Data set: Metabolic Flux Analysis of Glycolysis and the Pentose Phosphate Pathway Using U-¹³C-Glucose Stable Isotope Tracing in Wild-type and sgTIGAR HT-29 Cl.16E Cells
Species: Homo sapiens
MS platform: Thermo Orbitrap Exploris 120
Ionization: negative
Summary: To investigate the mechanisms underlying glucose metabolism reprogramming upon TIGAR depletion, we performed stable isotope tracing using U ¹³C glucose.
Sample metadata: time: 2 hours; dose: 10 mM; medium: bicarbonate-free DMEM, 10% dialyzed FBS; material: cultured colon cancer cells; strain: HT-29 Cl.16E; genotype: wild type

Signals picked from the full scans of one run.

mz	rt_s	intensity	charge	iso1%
223.020	158	3.1e5	-	-
147.060	158	2.9e5	1	18
88.060	158	2.5e5	-	-
173.057	158	1.8e5	-	-
97.041	158	1.8e5	-	-
115.051	159	1.3e6	1	11
201.026	159	1.3e6	-	-
217.003	159	1.2e6	-	-
152.002	159	7.4e5	-	-
366.098	159	6.8e5	1	16
117.058	159	6.0e5	-	-
101.036	159	4.5e5	-	-
112.986	159	3.0e5	-	-
203.023	159	2.1e5	-	-
87.056	159	5.9e5	-	-
305.023	159	4.2e5	1	12
127.042	159	4.0e5	1	17
203.087	159	3.3e5	-	-
237.091	159	2.7e5	-	-
134.047	159	2.3e5	1	13
72.993	159	1.9e5	-	-
371.114	159	3.0e5	1	21
289.131	160	1.9e5	-	-
146.966	160	5.2e5	-	-
117.058	160	4.3e5	-	-
143.991	160	3.6e5	-	-
357.062	160	3.0e5	-	-
153.067	160	1.8e5	-	-
116.973	161	2.3e5	-	-
222.098	161	6.4e5	1	12
235.974	161	3.8e5	-	-
106.981	161	2.8e5	-	-
128.035	161	2.9e5	-	-
387.026	161	2.7e5	1	19
252.101	161	2.2e5	-	-
217.003	161	1.3e6	1	8
258.075	161	4.6e5	1	11
217.109	162	5.9e5	1	15
143.991	162	3.2e5	-	-
281.108	162	1.8e6	1	13
234.976	162	4.2e5	-	-
112.052	162	3.9e5	1	6
263.097	162	3.4e5	-	-
233.086	162	2.7e5	1	16
236.980	163	2.3e5	-	-
128.035	164	9.5e5	-	-
134.895	164	2.8e5	-	-
242.065	165	1.8e5	-	-
128.035	165	1.1e6	1	6
151.061	165	2.1e5	-	-
319.077	165	8.2e5	1	10
394.053	165	2.4e5	-	-
230.047	166	1.5e6	1	9
233.021	166	1.4e6	1	6
206.002	166	4.2e5	-	-
476.056	166	1.9e5	-	-
100.040	166	1.9e5	-	-
116.929	166	4.3e5	-	-
151.061	166	2.9e5	-	-
134.895	166	2.6e5	-	-
89.024	167	1.7e6	-	-
143.991	167	2.9e5	-	-
92.034	167	1.7e6	-	-
171.947	168	7.6e5	-	-
260.057	168	4.1e5	-	-
80.917	168	2.4e5	-	-
188.045	168	6.6e5	-	-
193.062	168	5.2e5	-	-
174.957	168	2.5e5	-	-
78.919	168	4.6e5	-	-
120.032	168	2.3e5	-	-
171.947	169	6.9e5	-	-
171.015	169	2.8e5	-	-
141.017	169	1.7e6	-	-
78.919	170	1.8e6	-	-
204.048	170	1.7e6	-	-
203.087	170	9.9e5	-	-
333.127	170	7.2e5	-	-
174.002	170	7.0e5	-	-
163.896	170	3.6e5	-	-
246.978	170	3.1e5	-	-
207.058	170	2.7e5	-	-
165.894	170	2.4e5	-	-
352.099	170	1.8e5	-	-
318.029	170	1.1e6	-	-
298.030	170	6.1e5	1	15
315.125	170	5.6e5	1	20
281.099	170	4.2e5	-	-
320.012	170	2.7e5	-	-
442.131	170	2.7e5	-	-
177.012	170	2.2e5	-	-
202.079	171	1.8e6	1	18
459.196	171	1.4e6	1	21
300.106	171	7.4e5	-	-
226.089	171	6.7e5	-	-
276.062	171	6.5e5	1	13
319.131	171	6.3e5	1	12
112.052	171	4.4e5	-	-
244.100	171	4.0e5	-	-
445.200	171	2.9e5	-	-
